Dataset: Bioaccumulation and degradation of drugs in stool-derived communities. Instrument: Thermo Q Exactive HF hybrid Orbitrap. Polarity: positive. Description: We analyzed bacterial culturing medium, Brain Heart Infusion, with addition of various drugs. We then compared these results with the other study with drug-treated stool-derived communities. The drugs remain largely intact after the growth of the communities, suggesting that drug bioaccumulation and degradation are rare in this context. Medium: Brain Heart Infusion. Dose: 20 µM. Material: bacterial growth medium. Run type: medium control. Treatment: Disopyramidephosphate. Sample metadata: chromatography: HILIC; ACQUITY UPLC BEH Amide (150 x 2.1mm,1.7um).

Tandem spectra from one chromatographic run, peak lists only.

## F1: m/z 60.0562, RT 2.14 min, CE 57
60.0451; 144
60.0562; 999
60.0641; 152

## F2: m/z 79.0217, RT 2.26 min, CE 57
61.0112; 237
62.0191; 80
62.9905; 39
63.9983; 999
79.0217; 921

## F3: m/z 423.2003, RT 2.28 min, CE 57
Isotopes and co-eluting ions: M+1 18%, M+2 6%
324.1319; 19
423.2004; 999

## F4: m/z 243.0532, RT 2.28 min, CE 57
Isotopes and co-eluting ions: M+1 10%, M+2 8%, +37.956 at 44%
243.0015; 999
243.0533; 219
243.1165; 93
243.1910; 192

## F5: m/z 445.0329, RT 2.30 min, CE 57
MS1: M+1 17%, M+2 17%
241.9981; 999

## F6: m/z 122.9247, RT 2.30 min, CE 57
80.0499; 999
85.9896; 395
107.9412; 420

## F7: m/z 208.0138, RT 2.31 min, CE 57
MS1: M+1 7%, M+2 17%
51.1734; 23
74.5523; 24
79.6447; 25
189.5374; 26
208.0139; 999

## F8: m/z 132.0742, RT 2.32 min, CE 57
86.0969; 999

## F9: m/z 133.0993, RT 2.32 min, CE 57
86.0969; 231
87.1001; 999

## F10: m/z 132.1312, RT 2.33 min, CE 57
86.0969; 999

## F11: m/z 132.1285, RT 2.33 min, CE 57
86.0968; 999

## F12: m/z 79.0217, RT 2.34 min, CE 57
61.0112; 230
62.0191; 73
62.9905; 38
63.9983; 999
79.0217; 934

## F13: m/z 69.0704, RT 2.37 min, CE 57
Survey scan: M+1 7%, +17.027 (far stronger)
52.4326; 199
53.0029; 448
53.0393; 237
56.8861; 159
69.0669; 167
69.0705; 999

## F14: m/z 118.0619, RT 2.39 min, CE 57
58.0657; 999
59.0736; 536

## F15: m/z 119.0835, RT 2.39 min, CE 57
58.0658; 715
59.0691; 999
59.0735; 316
60.0769; 599

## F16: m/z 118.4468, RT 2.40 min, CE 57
58.0657; 999
59.0736; 492

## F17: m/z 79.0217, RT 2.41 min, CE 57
61.0113; 226
62.0191; 75
62.9905; 42
63.9983; 999
79.0217; 912

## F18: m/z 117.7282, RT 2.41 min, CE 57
58.0657; 999
59.0735; 490

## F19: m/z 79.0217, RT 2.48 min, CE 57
61.0112; 230
62.0190; 75
62.9905; 37
63.9983; 999
79.0217; 986

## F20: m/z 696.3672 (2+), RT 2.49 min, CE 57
159.0506; 10
160.0345; 11
174.0827; 9
226.0929; 42
241.0921; 10
244.1033; 50
270.0836; 16
288.0935; 49
371.2028; 10
381.1878; 14
403.2679; 97
422.2144; 31
440.2239; 25
484.2171; 9
529.3510; 9
568.3037; 16
571.3575; 21
696.3668; 999

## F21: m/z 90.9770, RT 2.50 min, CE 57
53.9936; 779
56.3522; 579
59.7362; 533
65.0390; 999

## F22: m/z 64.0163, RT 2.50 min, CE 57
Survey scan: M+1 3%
52.3848; 999
52.7843; 821

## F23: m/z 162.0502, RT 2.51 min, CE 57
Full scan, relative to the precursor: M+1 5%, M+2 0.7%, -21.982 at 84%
60.0816; 9
80.0085; 7
85.0288; 6
102.0918; 10
103.0392; 10
162.0503; 999

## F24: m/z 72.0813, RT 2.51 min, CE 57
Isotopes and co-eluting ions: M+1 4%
53.0392; 47
55.0548; 999
56.0501; 114
57.0579; 455
72.0813; 639

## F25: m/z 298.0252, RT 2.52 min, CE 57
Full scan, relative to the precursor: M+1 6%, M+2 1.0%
162.0502; 999

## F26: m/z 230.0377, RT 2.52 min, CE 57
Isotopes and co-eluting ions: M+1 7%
162.0502; 999

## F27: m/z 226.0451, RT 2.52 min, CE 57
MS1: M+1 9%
70.0654; 5
90.9770; 7
117.9873; 8
226.0451; 999

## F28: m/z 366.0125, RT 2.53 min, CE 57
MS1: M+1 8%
162.0503; 999
230.0368; 50
298.0246; 145

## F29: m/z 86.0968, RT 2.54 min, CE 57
57.0579; 23
68.0500; 50
69.0340; 999
69.0704; 40
86.0968; 86

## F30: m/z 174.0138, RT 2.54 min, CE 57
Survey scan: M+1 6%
70.0656; 107
71.0497; 32
114.0555; 87
156.1026; 39
174.0140; 999

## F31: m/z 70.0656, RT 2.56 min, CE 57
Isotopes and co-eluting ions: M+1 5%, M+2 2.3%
68.0500; 22
70.0657; 999

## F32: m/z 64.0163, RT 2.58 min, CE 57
62.6454; 999

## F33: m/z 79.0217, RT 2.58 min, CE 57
61.0112; 226
62.0190; 72
62.9905; 36
63.9983; 999
79.0217; 931

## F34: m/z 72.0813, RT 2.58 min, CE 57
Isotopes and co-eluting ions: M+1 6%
53.0392; 50
55.0548; 999
56.0501; 110
57.0579; 441
72.0813; 642

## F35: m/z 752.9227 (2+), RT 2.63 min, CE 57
115.0869; 128
183.1492; 88
198.1241; 51
211.1445; 54
215.1391; 494
226.1187; 214
316.1869; 54
340.1620; 130
453.2460; 155
522.2670; 59
635.3511; 189
636.3361; 114
638.3507; 106
653.3616; 348
834.4733; 52
852.4827; 999
853.4859; 147
1290.7107; 91

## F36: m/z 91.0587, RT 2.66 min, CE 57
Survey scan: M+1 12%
51.4896; 206
52.2742; 226
65.0392; 271
91.0590; 999

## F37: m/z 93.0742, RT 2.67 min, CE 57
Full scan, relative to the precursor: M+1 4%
52.7813; 244
55.7920; 222
57.6173; 231
61.3873; 212
64.9490; 240
65.1025; 209
66.9241; 199
93.0742; 999

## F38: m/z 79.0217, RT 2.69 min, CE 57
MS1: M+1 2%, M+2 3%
61.0112; 244
62.0191; 76
62.9905; 43
63.9983; 999
79.0217; 922

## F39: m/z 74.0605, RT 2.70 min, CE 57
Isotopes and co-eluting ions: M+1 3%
56.0501; 999
57.0341; 400
74.0606; 747

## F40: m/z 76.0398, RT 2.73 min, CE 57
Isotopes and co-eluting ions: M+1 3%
50.8481; 33
55.5425; 35
76.0398; 999

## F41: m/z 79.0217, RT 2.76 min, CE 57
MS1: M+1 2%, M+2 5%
61.0112; 228
62.0190; 67
62.9905; 39
63.9983; 999
79.0217; 959

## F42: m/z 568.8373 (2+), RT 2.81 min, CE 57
84.0448; 160
84.0812; 233
86.0968; 119
115.0868; 128
129.1024; 117
133.0609; 62
198.1237; 64
213.0873; 86
226.1188; 240
230.1136; 999
231.1164; 48
339.2032; 53
581.3281; 43
680.3976; 108
808.4917; 69
879.5701; 50
907.5610; 402
908.5632; 129

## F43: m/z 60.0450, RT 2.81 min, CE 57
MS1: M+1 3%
60.0450; 999
60.0814; 26

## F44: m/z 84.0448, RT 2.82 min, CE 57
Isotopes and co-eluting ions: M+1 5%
56.0501; 541
84.0449; 999

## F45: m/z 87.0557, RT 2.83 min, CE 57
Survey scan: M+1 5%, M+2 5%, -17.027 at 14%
70.0293; 999
87.0558; 190

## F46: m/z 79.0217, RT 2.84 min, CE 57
61.0112; 234
62.0190; 69
62.9905; 38
63.9983; 999
79.0217; 919

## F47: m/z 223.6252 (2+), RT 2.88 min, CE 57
56.0501; 514
61.0112; 492
70.0657; 999
74.0605; 219
84.0812; 594
99.0554; 63
104.0532; 477
129.1023; 245
130.0688; 106
130.0861; 137
141.1024; 63
147.1128; 160
169.0976; 50
175.0902; 128
199.6236; 189
244.1656; 271
315.2024; 150
325.1883; 51

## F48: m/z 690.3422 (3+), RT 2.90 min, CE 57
226.1189; 188
235.1190; 251
269.1068; 308
323.1714; 298
331.1609; 240
397.1653; 187
428.2138; 999
429.2167; 195
673.3423; 214
682.3519; 221
682.8513; 190
747.8712; 488
748.3723; 469
748.8726; 178
821.4056; 741
821.9060; 849
822.4057; 450
969.4733; 200

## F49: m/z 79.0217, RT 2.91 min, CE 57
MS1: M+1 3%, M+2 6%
61.0112; 223
62.0190; 66
62.9905; 34
63.9983; 999
79.0217; 914

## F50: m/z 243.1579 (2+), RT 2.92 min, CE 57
56.0501; 51
69.0704; 149
70.0657; 691
83.0609; 105
84.0449; 140
84.0813; 308
86.0969; 999
129.1024; 90
130.0865; 70
131.1180; 78
147.1129; 88
180.1139; 40
181.0973; 54
208.1107; 41
226.1541; 34
243.1584; 38
354.2141; 93
355.1974; 146

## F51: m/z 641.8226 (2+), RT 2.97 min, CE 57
93.0452; 132
95.0608; 80
110.0716; 892
148.0869; 80
155.0929; 79
166.0611; 89
217.1187; 293
235.1190; 144
269.1068; 343
314.1710; 999
397.1657; 129
485.2410; 126
533.7665; 97
641.8213; 755
759.3362; 109
886.4779; 91
969.4722; 606
970.4722; 117

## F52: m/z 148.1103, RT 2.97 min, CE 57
56.0500; 49
57.0535; 46
68.0581; 27
84.0813; 281
85.0845; 999
131.0901; 234

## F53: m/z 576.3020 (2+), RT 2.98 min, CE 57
83.0609; 196
84.0449; 217
93.0452; 121
101.0713; 87
110.0716; 999
155.0929; 145
217.1187; 245
235.1190; 200
249.0981; 82
266.1250; 182
314.1711; 837
363.1779; 72
419.7196; 143
468.2468; 101
576.3013; 651
628.2944; 73
838.4321; 487
839.4318; 106

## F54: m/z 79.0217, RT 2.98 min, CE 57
61.0112; 241
62.0190; 70
62.9905; 36
63.9983; 999
79.0217; 956

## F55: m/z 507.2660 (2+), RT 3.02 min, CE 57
81.0453; 23
83.0608; 125
84.0449; 24
84.0813; 339
93.0451; 94
110.0716; 591
120.0812; 27
129.1025; 122
130.0867; 29
147.1129; 38
226.1564; 26
244.1658; 130
266.1617; 50
377.1922; 23
507.2658; 999
748.3697; 63
770.3651; 54
876.4640; 37

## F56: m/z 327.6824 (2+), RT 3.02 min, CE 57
56.0501; 143
69.0705; 33
70.0657; 83
83.0609; 147
84.0450; 83
84.0813; 999
86.0969; 142
93.0451; 101
110.0716; 718
129.1025; 116
227.1138; 69
274.6452; 54
283.1580; 49
319.1692; 190
319.6709; 47
327.6824; 280
397.2156; 36
526.2639; 59

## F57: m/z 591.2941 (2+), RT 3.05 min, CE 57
83.0609; 138
84.0449; 109
84.0813; 316
86.0968; 73
93.0452; 93
95.0609; 89
110.0716; 568
129.1023; 106
157.0975; 49
178.1338; 95
223.1557; 153
251.1511; 93
332.1455; 263
474.2529; 43
517.7648; 52
582.2889; 50
591.2935; 999
850.4405; 209

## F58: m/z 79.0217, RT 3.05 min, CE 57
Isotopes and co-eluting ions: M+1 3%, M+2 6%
61.0112; 234
62.0191; 78
62.9905; 39
63.9983; 999
79.0217; 983

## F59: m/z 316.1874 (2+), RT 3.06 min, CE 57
56.0501; 88
70.0657; 330
81.0453; 27
82.0530; 28
83.0608; 217
84.0812; 243
86.0968; 46
93.0451; 142
95.0607; 27
110.0716; 999
129.1024; 129
138.0666; 29
156.0769; 245
183.1492; 30
235.1188; 39
316.1879; 216
458.2875; 49
494.3086; 77

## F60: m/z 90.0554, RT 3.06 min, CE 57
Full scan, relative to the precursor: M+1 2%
61.0688; 220
72.0813; 999
90.0553; 683

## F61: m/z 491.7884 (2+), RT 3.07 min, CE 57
70.0657; 87
83.0610; 58
84.0449; 27
84.0812; 222
85.0526; 37
86.0969; 104
93.0448; 32
100.0760; 314
110.0716; 174
129.1020; 50
176.1179; 44
197.1288; 56
369.2200; 24
411.7637; 26
425.7609; 154
426.2639; 29
483.2744; 99
491.7882; 999

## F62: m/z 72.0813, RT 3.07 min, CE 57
53.0393; 49
55.0548; 999
56.0501; 108
57.0579; 454
72.0813; 759

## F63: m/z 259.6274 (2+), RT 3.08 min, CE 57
56.0500; 144
70.0657; 463
72.0814; 57
83.0609; 215
84.0450; 127
84.0812; 966
85.0847; 80
86.0970; 123
93.0450; 144
110.0716; 999
129.1027; 159
130.0866; 60
147.1133; 60
155.0927; 77
156.0770; 180
236.6242; 64
250.6591; 113
259.6270; 284

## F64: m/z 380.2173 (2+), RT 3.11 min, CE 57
56.0501; 148
70.0657; 455
82.0530; 56
83.0610; 248
84.0448; 115
84.0812; 538
86.0969; 49
93.0450; 118
110.0716; 999
112.0867; 48
129.1026; 207
130.0503; 52
147.0767; 68
156.0760; 81
231.1243; 75
311.6867; 53
380.2149; 277
622.3666; 97

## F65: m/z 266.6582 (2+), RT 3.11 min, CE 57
56.0501; 108
67.0546; 38
70.0656; 60
83.0607; 37
84.0449; 138
84.0812; 999
85.0845; 30
110.0720; 47
129.1023; 105
130.0865; 49
147.1128; 31
240.1345; 27
258.1450; 258
258.6454; 29
266.6588; 115
386.2035; 22
387.1884; 36
404.2150; 20

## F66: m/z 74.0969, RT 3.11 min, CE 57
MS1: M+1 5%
51.4706; 14
54.8577; 13
56.0500; 143
57.0341; 43
57.0705; 17
74.0970; 999

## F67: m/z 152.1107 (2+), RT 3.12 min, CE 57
56.0500; 85
59.2669; 43
60.0562; 154
67.0546; 88
70.0657; 833
71.0688; 41
84.0813; 999
85.5991; 39
88.2126; 46
93.5891; 39
106.0041; 48
107.4078; 39
111.3809; 42
112.0869; 69
116.0704; 59
129.0208; 87
130.0983; 70
175.1196; 187

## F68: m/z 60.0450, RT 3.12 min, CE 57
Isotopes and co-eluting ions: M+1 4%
60.0450; 999
60.0813; 53

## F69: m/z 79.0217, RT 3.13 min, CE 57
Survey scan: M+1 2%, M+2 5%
61.0112; 245
62.0190; 73
62.9905; 40
63.9983; 999
79.0217; 942

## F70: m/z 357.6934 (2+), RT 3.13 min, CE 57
56.0499; 46
70.0656; 999
83.0608; 147
84.0812; 172
93.0450; 98
95.0608; 44
110.0716; 673
116.0708; 238
207.1236; 48
211.1188; 203
228.1455; 78
286.1635; 246
300.1620; 141
309.1670; 72
357.6905; 272
441.5198; 41
556.4335; 39
599.3163; 98

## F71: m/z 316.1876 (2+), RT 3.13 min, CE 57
56.0500; 101
70.0656; 358
81.0455; 31
83.0608; 226
84.0812; 383
86.0966; 31
93.0453; 139
110.0716; 999
129.1027; 138
138.0666; 32
156.0768; 278
231.1254; 28
235.1189; 33
316.1878; 223
330.1920; 29
339.2387; 35
458.2839; 32
494.3099; 90

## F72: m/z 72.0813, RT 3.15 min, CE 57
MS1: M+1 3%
53.0392; 49
55.0548; 999
56.0500; 88
57.0579; 400
72.0813; 737

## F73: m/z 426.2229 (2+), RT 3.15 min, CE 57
70.0657; 623
81.0448; 35
83.0609; 147
84.0812; 52
93.0452; 126
95.0606; 70
110.0716; 751
152.0703; 33
156.0769; 211
207.1238; 42
211.1185; 110
217.1084; 46
228.1455; 44
235.1189; 122
253.1297; 177
300.1604; 31
426.2221; 999
599.3156; 167

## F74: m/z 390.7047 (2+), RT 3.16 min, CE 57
70.0657; 999
81.0449; 47
83.0608; 176
84.0813; 142
93.0451; 112
95.0605; 70
110.0716; 843
112.0871; 108
156.0770; 229
162.1028; 59
166.0608; 48
207.1242; 72
235.1197; 167
249.1459; 56
253.1297; 233
294.1666; 48
390.7041; 706
528.2804; 250
